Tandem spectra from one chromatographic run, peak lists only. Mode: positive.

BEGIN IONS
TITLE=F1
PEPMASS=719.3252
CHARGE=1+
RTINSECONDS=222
205.1008 100
550.2405 37
233.0964 32
403.1695 24
522.2447 24
665.3066 21
421.1809 10
472.2284 8
223.1117 7
221.1324 6
108.0461 6
205.0768 5
530.2709 5
171.0793 5
318.1510 5
433.2173 4
127.0885 4
346.1463 4
364.1571 3
534.2661 3
444.2336 3
387.2111 3
END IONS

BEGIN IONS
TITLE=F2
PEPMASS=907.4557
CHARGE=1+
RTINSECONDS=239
489.2335 100
353.2183 16
220.0971 16
401.1349 12
263.1391 3
217.2027 2
END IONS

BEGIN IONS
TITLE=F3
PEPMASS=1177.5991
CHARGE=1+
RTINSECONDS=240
635.3406 100
229.1552 59
221.1288 47
350.1717 27
407.1942 25
249.1239 24
689.3721 22
387.2254 19
567.2466 18
286.1772 16
389.1836 15
621.2776 15
617.3295 11
489.2353 9
557.3304 9
127.0866 6
671.3625 6
363.1673 6
431.2303 6
490.2384 5
332.1613 5
155.0815 5
END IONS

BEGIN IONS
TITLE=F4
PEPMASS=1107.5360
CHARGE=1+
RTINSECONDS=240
489.2339 100
488.2500 29
415.2199 24
284.1611 20
171.0766 19
220.0972 17
353.2184 15
460.2557 12
401.1352 12
188.1032 7
619.3080 7
256.1659 4
143.0816 3
375.1669 3
132.0656 3
341.1820 2
217.2025 2
177.1025 2
END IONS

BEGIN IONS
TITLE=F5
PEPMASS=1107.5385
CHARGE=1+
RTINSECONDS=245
489.2335 100
488.2496 32
415.2194 25
284.1609 20
171.0764 20
220.0970 17
353.2181 15
460.2553 13
401.1348 12
619.3079 8
188.1030 7
256.1656 4
143.0815 4
375.1669 3
341.1820 3
132.0655 3
217.2025 2
177.1023 2
END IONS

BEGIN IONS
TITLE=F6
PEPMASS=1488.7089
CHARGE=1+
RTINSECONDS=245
1000.4737 100
489.2342 97
982.4639 20
353.2183 16
220.0969 16
460.2227 12
401.1354 11
972.4798 10
488.2177 8
936.4754 7
485.2719 7
513.2667 6
396.2256 5
375.1343 5
424.2202 4
495.2560 4
254.1135 4
318.1119 4
908.4824 3
382.1730 3
887.3934 3
217.2024 3
END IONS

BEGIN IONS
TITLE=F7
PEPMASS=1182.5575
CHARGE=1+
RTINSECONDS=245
640.2957 100
694.3272 58
509.2382 52
396.1560 40
658.3063 40
481.2436 37
311.1391 32
676.3165 16
527.2491 14
234.1125 14
339.1338 14
198.0911 14
171.0773 9
284.1609 9
414.1660 7
375.1555 7
562.2858 6
499.2538 5
415.2193 4
489.2335 4
545.2592 4
329.1496 4
END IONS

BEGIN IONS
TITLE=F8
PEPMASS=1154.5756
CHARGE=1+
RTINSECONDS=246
489.2333 100
422.2041 17
220.0970 15
353.2179 15
401.1348 11
535.2864 11
337.1870 8
365.1818 5
217.2026 2
END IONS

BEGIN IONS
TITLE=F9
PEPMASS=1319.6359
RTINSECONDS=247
489.2338 100
220.0965 14
353.2178 13
569.2567 12
490.2377 10
401.1354 10
682.3440 6
494.2247 5
441.1997 4
423.1880 4
284.1596 3
217.2023 3
551.2441 2
354.2215 2
END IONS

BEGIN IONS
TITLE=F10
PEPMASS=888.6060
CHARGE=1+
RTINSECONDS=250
444.3009 100
443.2980 96
445.3106 60
428.3060 58
427.3033 56
446.3148 50
409.2929 29
410.2962 28
490.2371 19
489.2339 15
175.1192 12
99.0917 11
367.2705 10
368.2737 9
271.1771 8
220.0973 4
272.1797 4
212.1759 4
176.1222 3
158.0925 3
156.1135 3
353.2176 3
END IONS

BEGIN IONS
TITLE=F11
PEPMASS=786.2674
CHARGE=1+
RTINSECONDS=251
542.1448 100
454.0453 20
426.0508 18
524.1340 13
414.0509 8
433.1171 5
325.9507 5
390.1113 5
407.1355 4
424.0353 4
406.1300 3
453.0609 3
END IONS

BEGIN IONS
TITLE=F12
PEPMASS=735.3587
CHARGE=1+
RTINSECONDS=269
433.2174 100
263.1440 74
302.1773 61
155.0840 47
399.2321 43
268.1709 37
205.1010 37
255.1174 35
171.0795 27
550.2766 25
283.1133 24
437.1913 21
681.3389 20
86.0613 19
233.0965 18
86.0976 17
434.2125 16
240.1751 15
221.1325 15
522.2810 14
320.1667 14
120.0827 14
END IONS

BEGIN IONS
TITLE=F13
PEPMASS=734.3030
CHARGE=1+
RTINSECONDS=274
602.2730 100
466.2540 57
84.0819 25
598.2979 23
312.1770 19
321.1295 18
350.1568 18
295.1501 17
399.1270 16
267.0817 15
129.1042 13
338.1566 13
453.1748 11
269.0974 8
470.2011 7
360.2101 7
531.1979 7
128.0726 7
127.0886 7
244.1126 7
464.2387 6
585.2466 6
END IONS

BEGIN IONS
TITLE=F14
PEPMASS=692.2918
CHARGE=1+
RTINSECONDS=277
601.2490 100
465.2324 43
398.1545 25
123.0436 19
84.0804 18
397.1513 18
464.2295 16
600.2455 10
591.2643 10
208.0727 9
416.1650 8
234.1235 8
151.0497 8
197.0803 7
209.0762 6
244.1079 6
415.1620 6
124.0469 5
121.0279 5
245.1105 4
261.1346 3
235.1265 3
END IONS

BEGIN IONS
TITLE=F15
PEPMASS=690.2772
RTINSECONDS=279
195.0652 100
121.0281 14
360.1927 10
480.2260 8
690.2811 7
84.0805 7
452.2308 6
554.2629 6
588.2482 5
352.1299 5
335.1032 4
263.1396 4
139.0389 4
309.1248 3
616.2429 3
129.1020 3
326.1511 3
281.0565 3
127.0863 2
409.1420 2
298.1559 2
86.0961 2
END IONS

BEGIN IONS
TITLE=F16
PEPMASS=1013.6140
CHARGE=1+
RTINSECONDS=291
427.3031 100
409.2928 97
367.2703 24
99.0912 12
212.1755 5
195.1484 2
269.1861 2
END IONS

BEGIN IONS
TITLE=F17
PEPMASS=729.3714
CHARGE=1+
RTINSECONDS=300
473.3242 100
337.3049 64
593.3705 64
84.0825 63
609.3445 50
220.1026 20
129.1050 19
457.3509 15
575.3608 12
302.1791 12
303.1821 11
84.0761 11
471.3074 10
86.0982 9
136.1152 8
711.3791 8
336.2013 7
304.1841 7
138.1306 6
171.0803 6
353.2283 6
86.0619 6
END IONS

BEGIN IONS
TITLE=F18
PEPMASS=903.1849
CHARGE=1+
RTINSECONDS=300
461.1012 100
415.0963 57
443.0910 25
397.0859 22
398.0700 14
332.0224 13
314.9965 10
885.1696 9
280.0639 7
416.0807 7
333.0061 7
646.0093 5
296.0011 4
593.0678 4
857.1771 4
756.0928 4
774.1028 4
839.1647 4
350.0327 4
576.0411 3
757.0771 3
621.0611 3
END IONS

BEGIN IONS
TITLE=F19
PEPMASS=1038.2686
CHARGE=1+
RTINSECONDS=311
546.0925 100
426.0511 44
454.0456 40
410.0776 16
325.9510 15
528.0818 15
292.0507 8
472.0558 7
392.0673 5
342.9772 5
291.0433 4
290.0353 4
308.0462 3
382.0825 3
408.0411 3
354.0504 3
309.0536 3
337.0479 3
END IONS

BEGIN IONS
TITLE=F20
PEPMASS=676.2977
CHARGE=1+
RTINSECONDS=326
584.2496 100
448.2339 61
397.1507 11
84.0802 6
107.0485 5
151.0495 4
234.1232 4
244.1077 4
192.0774 4
574.2659 4
415.1613 3
251.0812 2
261.1340 2
676.2930 2
END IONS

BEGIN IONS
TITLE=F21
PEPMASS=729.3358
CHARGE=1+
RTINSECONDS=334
302.1559 100
159.0943 20
400.2058 19
127.0885 19
410.1908 18
428.2015 14
242.1181 13
155.0839 11
224.1072 7
205.1008 7
382.1952 6
188.0739 6
443.1127 5
302.1140 5
86.0976 5
170.0629 4
488.2395 4
383.1799 4
84.0820 3
302.0955 3
365.1684 3
197.0952 3
END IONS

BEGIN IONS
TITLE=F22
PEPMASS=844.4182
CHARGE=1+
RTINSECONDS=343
844.4176 100
772.4330 17
701.3957 13
816.4216 5
418.2445 4
588.3128 3
746.4177 2
456.2482 2
731.3375 2
616.3067 2
826.4015 1
660.2998 1
800.4252 1
474.2595 1
728.4095 1
756.4406 1
708.4158 1
729.3964 1
773.3806 1
747.4003 1
634.3168 1
772.5952 1
END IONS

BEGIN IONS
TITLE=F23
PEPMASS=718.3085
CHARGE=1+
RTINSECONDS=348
586.2820 100
383.1345 38
450.2622 32
322.1634 24
129.1051 21
437.1826 21
251.0879 21
582.3069 20
253.1034 16
279.1567 14
84.0825 14
296.1837 14
305.1366 12
334.1637 12
515.2062 11
276.1092 9
269.1354 7
517.2216 7
293.1002 6
647.2520 6
336.1793 6
128.0735 6
END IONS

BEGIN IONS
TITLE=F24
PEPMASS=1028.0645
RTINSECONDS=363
496.2723 100
478.2618 78
335.2367 66
460.2515 46
514.2827 40
353.2472 36
497.2751 22
317.2264 15
479.2646 15
336.2397 11
515.2863 10
307.2425 9
227.1430 9
126.0214 8
461.2548 7
253.1584 7
371.2583 6
354.2507 6
208.0637 5
378.1748 5
235.1482 4
243.1381 4
END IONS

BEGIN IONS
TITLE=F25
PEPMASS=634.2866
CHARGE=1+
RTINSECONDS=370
448.2346 100
584.2502 90
320.1399 12
84.0807 7
321.1243 5
267.0770 4
251.0818 4
105.0333 3
634.2853 3
269.0927 3
397.1519 2
END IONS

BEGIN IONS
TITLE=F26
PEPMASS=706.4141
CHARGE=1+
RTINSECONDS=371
86.0976 100
240.1387 25
428.2588 18
523.3339 18
410.2481 17
143.1202 15
321.1717 13
541.3448 13
173.1313 13
320.1681 12
400.2639 11
258.1495 10
239.1797 10
315.1724 10
353.2250 9
211.1842 9
279.1759 9
171.1158 9
513.3494 9
287.1772 8
297.1616 7
536.3174 7
END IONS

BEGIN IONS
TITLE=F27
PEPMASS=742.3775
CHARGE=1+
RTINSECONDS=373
229.1604 100
286.1837 43
215.0870 40
170.0640 38
127.0894 29
84.0825 19
500.3215 18
283.1516 17
155.0851 16
86.0983 15
387.2341 13
742.3818 12
229.1322 10
183.1537 10
328.1747 8
356.1699 8
482.3095 8
496.2313 7
169.0796 6
127.0778 5
137.0257 5
120.0824 5
END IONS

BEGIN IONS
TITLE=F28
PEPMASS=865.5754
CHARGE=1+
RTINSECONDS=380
653.4224 100
409.2450 17
296.1607 13
522.3277 12
621.3967 11
865.5651 9
734.4794 8
381.2502 7
294.1814 7
494.3326 7
312.1920 6
635.4118 4
365.2179 4
391.2346 4
278.1496 4
181.0967 4
556.3694 4
540.3387 3
185.1645 3
199.1073 3
337.2232 3
425.2759 3
END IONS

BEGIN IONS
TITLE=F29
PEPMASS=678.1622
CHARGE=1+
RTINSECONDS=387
542.1452 100
454.0452 35
426.0512 23
524.1348 18
414.0511 14
325.9512 13
84.0802 12
678.1584 11
390.1116 8
433.1165 8
407.1352 4
86.0964 4
292.0477 4
391.1833 4
595.2161 4
229.1554 4
362.1635 4
291.0427 3
579.4429 3
306.7079 3
116.0703 3
156.9781 3
END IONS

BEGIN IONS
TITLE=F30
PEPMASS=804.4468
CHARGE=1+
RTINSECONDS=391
462.2668 100
337.2527 35
480.2770 15
319.2423 12
188.0708 12
126.0219 10
205.0974 9
289.1552 7
227.1433 7
208.0640 5
209.1328 5
159.0918 4
498.2870 3
213.1640 3
227.1795 3
199.1482 3
159.1169 2
241.1954 2
END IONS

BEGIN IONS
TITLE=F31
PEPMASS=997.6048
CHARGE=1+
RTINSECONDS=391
335.2369 100
410.2699 86
482.3103 52
255.2108 51
428.2803 49
462.2675 45
464.2997 37
446.2905 36
317.2266 19
253.1952 18
337.2531 15
353.2472 13
227.1432 11
480.2807 10
253.1589 10
283.2429 8
293.2275 8
209.1322 8
273.2219 7
271.2067 6
319.2418 6
199.1483 5
END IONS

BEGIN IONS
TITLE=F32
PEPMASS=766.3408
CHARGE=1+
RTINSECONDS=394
607.2864 100
471.2707 96
635.2811 85
426.2501 66
355.1761 61
454.2444 42
499.2657 42
343.1761 42
326.1498 37
132.0651 33
485.2026 32
766.3388 29
630.3235 24
383.1717 23
590.2610 14
300.1708 11
317.1971 10
409.2235 9
272.1032 8
585.3036 8
514.2274 7
749.3112 7
END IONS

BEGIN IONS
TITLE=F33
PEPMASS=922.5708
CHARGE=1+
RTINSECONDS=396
462.2672 100
337.2522 32
480.2776 20
319.2420 12
126.0213 7
498.2890 6
227.1426 5
208.0632 4
209.1322 4
227.1785 3
213.1631 3
295.2438 2
199.1474 2
159.1163 2
END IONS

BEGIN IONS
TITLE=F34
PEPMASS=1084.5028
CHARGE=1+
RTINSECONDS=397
551.2057 100
533.1947 52
515.1855 17
536.1817 5
500.1602 4
1048.4923 3
516.1909 3
1066.5017 3
1030.4801 3
518.1712 3
490.1762 2
1084.5155 2
551.1090 2
END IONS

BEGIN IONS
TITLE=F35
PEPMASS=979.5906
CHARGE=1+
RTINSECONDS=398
335.2366 100
410.2696 70
462.2676 34
428.2796 29
446.2899 26
463.2708 24
464.2816 22
317.2266 18
337.2526 17
253.1589 11
227.1430 11
353.2472 10
209.1324 7
338.2559 7
482.2799 7
480.2760 7
481.2787 6
319.2411 5
328.1909 5
158.0809 5
126.0218 5
199.1479 4
END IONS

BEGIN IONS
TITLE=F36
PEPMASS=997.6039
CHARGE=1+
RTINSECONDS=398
428.2796 100
462.2667 80
446.2899 28
337.2524 27
482.3100 20
480.2772 19
464.2998 16
307.2423 13
410.2692 12
335.2366 10
319.2421 9
498.2874 8
126.0218 6
213.1637 5
253.1952 5
227.1431 4
199.1482 4
325.2528 4
209.1323 4
227.1796 4
208.0639 4
353.2469 3
END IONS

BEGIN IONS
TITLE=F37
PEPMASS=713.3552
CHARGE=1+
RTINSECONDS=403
577.3502 100
441.3314 88
84.0819 27
242.1584 13
220.1008 5
336.1983 4
129.1042 4
577.1865 3
200.1791 3
441.2245 2
467.3070 2
END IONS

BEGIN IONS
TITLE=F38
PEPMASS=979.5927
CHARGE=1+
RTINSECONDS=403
462.2672 100
337.2529 30
480.2777 24
446.2906 16
335.2371 13
319.2425 10
498.2883 9
428.2806 9
464.3006 7
227.1432 6
410.2700 6
126.0219 6
209.1327 5
353.2475 4
208.0640 4
317.2268 3
199.1483 2
213.1640 2
END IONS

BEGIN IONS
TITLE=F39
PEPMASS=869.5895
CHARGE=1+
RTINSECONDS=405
335.2404 100
446.2956 95
464.3057 71
428.2838 54
353.2509 53
410.2743 32
406.3002 19
317.2291 17
371.2628 16
307.2462 14
388.2903 14
370.2773 12
227.1449 11
389.1912 11
463.2764 9
352.2640 8
462.2684 8
253.1597 8
243.1406 8
209.1348 7
376.2326 7
199.1487 7
END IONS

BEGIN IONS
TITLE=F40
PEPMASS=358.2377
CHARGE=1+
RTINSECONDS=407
358.2349 100
200.1071 50
107.0491 41
243.1615 37
214.1228 36
186.1279 26
242.1543 24
69.0699 20
144.0808 17
227.1431 13
328.1903 11
286.1443 11
314.1757 10
228.1388 9
86.0964 9
252.1960 8
185.0964 8
196.1120 8
244.1622 7
198.1277 7
84.0807 7
201.1149 6
END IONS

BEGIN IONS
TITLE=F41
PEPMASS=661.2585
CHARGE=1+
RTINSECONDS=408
533.1887 100
569.2109 99
551.2001 90
490.1707 29
554.1870 20
505.1938 16
515.1785 13
84.0804 11
489.1628 10
503.1783 6
317.0387 5
500.1530 5
86.0960 4
570.2204 4
516.1871 4
518.1653 4
523.2078 3
534.1951 3
137.0229 3
129.1017 3
536.1770 2
132.0651 2
END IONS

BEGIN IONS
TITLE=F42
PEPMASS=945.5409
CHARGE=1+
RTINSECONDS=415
422.2628 100
423.2659 74
309.1786 34
547.2704 30
546.2672 22
486.2495 12
310.1822 11
487.2496 11
335.2355 6
464.2824 6
410.2691 5
196.0942 4
538.2584 4
263.1716 4
556.2585 4
504.2751 3
148.0037 3
340.1865 3
341.1914 3
502.2453 2
408.2133 2
520.2580 2
END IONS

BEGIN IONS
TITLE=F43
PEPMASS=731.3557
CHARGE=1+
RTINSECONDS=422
595.3545 100
460.2463 41
467.2569 14
577.3440 9
596.2652 8
84.0825 8
398.1972 7
449.2451 7
261.1448 6
441.2771 5
315.1400 5
595.2402 5
314.1371 4
332.1476 4
263.1606 4
129.1052 4
86.0982 4
463.3053 3
595.1891 3
396.1823 3
369.1932 3
342.1327 3
END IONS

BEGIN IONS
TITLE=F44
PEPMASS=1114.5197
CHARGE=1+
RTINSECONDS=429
579.2424 100
443.2271 81
558.2670 36
498.2464 9
559.2705 8
428.2053 6
578.2934 2
224.0921 2
557.2606 2
488.2029 2
END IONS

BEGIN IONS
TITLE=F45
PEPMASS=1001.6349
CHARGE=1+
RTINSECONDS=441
430.2957 100
412.2853 40
466.3159 34
337.2529 18
448.3058 17
319.2426 9
403.3213 4
385.3109 3
355.2632 3
227.1434 3
159.1173 2
158.0816 2
209.1326 2
241.1594 2
END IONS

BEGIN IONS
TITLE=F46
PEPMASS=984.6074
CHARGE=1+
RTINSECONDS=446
412.2852 100
430.2959 48
501.2168 41
337.2524 38
519.2275 35
483.2067 27
448.3058 16
319.2421 16
466.3162 15
209.1323 5
227.1429 5
504.2034 5
158.0807 4
465.1957 3
213.1639 3
227.1794 3
199.1480 2
481.1917 2
END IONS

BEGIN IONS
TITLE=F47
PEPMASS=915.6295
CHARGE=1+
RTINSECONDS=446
412.2846 100
413.2878 43
430.2953 39
337.2519 39
414.2908 23
431.2984 18
319.2412 17
338.2552 16
448.3048 11
432.3021 10
209.1319 8
320.2451 7
339.2586 7
158.0806 6
227.1426 6
466.3154 6
449.3078 5
213.1635 5
450.3156 5
246.1481 4
199.1475 3
225.1630 3
END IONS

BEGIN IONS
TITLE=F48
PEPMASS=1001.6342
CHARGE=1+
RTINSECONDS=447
412.2871 100
430.2974 51
466.3179 41
337.2538 30
448.3075 24
319.2434 11
385.3120 6
209.1332 4
158.0814 3
403.3240 3
227.1428 3
213.1642 2
END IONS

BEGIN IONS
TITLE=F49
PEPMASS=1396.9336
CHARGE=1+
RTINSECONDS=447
412.2849 100
430.2954 54
337.2522 32
466.3153 30
448.3054 25
319.2419 12
209.1324 4
227.1428 4
158.0810 3
213.1637 3
END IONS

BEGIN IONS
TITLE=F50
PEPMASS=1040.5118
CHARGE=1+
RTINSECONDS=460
424.1366 100
541.2141 89
341.0991 47
244.0829 45
272.0781 37
206.1177 24
313.1045 21
180.1385 19
285.1097 15
178.1230 14
240.1055 13
173.0092 12
278.1143 11
212.1107 11
396.1419 10
107.0492 8
146.0092 6
310.0861 5
172.0251 4
302.1169 4
201.1234 4
153.0660 4
END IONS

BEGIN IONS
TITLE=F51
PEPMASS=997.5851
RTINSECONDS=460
464.2880 100
462.2724 74
480.2831 22
337.2559 13
126.0228 11
208.0657 8
339.2718 8
482.2987 6
201.1656 4
319.2450 4
321.2608 4
215.1816 3
498.2929 3
241.1974 2
213.1659 2
END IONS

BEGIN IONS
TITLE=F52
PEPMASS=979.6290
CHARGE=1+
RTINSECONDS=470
426.3008 100
444.3111 44
337.2524 43
464.2827 29
462.3212 27
319.2422 16
480.3312 11
209.1323 5
227.1430 5
172.0966 5
213.1637 4
339.2684 3
482.2943 3
227.1795 2
241.1949 2
199.1480 2
END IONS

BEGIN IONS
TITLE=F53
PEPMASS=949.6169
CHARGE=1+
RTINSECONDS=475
464.2822 100
414.3004 84
339.2680 25
432.3107 19
321.2575 12
465.2855 12
466.2834 11
482.2925 11
215.1792 7
126.0216 6
500.3036 5
201.1636 4
208.0639 3
229.1950 3
243.2104 3
158.0808 3
229.1586 3
135.1164 2
161.1322 2
149.1322 2
243.1746 2
147.1165 2
END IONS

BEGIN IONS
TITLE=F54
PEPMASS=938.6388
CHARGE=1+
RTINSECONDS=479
464.2827 100
482.2921 12
339.2683 10
500.3030 9
126.0218 6
321.2574 5
429.3008 4
447.3116 3
215.1793 3
208.0639 3
END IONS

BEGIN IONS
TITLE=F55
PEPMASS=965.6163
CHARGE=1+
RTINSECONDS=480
464.2822 100
430.2956 63
412.2851 54
337.2522 24
466.3150 15
448.3054 13
339.2680 11
482.2927 11
319.2418 9
321.2578 5
500.3023 5
126.0218 5
215.1792 5
309.2574 5
213.1634 3
255.2110 3
227.1429 3
209.1328 3
208.0633 3
229.1586 3
354.1729 3
429.2996 3
END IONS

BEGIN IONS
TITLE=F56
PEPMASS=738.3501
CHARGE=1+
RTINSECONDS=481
448.2686 100
487.2670 25
377.1941 24
262.1151 21
333.1903 19
623.2865 15
602.3608 14
84.0819 11
128.0726 11
127.0887 8
250.1631 7
316.1628 7
474.2461 6
403.1727 5
431.2430 5
136.0417 5
558.3507 5
448.1936 4
137.0254 4
263.1078 4
466.3643 4
331.1845 4
END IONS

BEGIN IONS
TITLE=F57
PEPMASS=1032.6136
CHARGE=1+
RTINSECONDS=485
464.2882 100
500.3076 18
482.2984 14
339.2717 11
399.3306 8
381.3204 5
126.0228 5
417.3422 4
321.2613 4
215.1816 3
479.2865 3
663.4084 3
664.4154 2
208.0659 2
470.3903 2
342.1746 2
429.3040 2
END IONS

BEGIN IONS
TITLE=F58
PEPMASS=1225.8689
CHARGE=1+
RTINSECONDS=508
355.2630 100
373.2741 59
356.2664 50
374.2778 30
337.2524 6
818.5850 5
800.5742 4
245.1537 3
319.2422 3
338.2560 3
817.5816 3
213.1637 2
END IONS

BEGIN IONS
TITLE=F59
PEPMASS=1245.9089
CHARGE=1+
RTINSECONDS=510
356.2681 100
374.2792 98
355.2642 90
373.2751 59
357.2722 34
375.2836 33
426.3245 27
427.3283 25
819.5914 16
820.5864 15
428.3309 14
429.3318 9
161.0032 8
END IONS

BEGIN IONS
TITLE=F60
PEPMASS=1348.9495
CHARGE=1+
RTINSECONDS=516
414.3007 100
415.3042 49
432.3112 40
433.3146 20
339.2681 13
450.3212 9
321.2577 7
340.2718 5
451.3253 5
158.0806 4
201.1634 4
215.1791 4
175.1478 3
322.2609 3
161.1319 2
189.1636 2
END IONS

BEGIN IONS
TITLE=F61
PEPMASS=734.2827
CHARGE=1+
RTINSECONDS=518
428.1804 100
445.2076 64
427.1772 63
691.3973 56
454.1598 52
400.1124 47
599.2853 43
444.2039 42
399.1083 42
84.0825 38
453.1610 33
578.3105 32
471.1859 23
128.0736 20
127.0888 13
507.2283 12
89.0609 12
260.1520 11
137.0254 11
470.1808 11
287.1826 10
620.3171 10
END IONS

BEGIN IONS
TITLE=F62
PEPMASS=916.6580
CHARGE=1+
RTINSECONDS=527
414.3006 100
432.3112 20
450.3215 17
339.2686 13
321.2581 7
215.1797 3
END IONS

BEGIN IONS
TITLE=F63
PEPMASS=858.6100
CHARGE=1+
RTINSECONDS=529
414.3031 100
544.3637 23
339.2700 18
356.2960 15
432.3141 15
450.3242 14
321.2577 9
268.2649 5
711.9042 5
722.4017 5
135.1173 4
113.1496 3
90.0852 2
END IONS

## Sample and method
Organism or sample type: Burkholderia
Acquired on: Orbitrap ID-X
Run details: medium: 2S4G; method: Orbitrap ID-X LC-MS/MS; extract: butanol
Dataset: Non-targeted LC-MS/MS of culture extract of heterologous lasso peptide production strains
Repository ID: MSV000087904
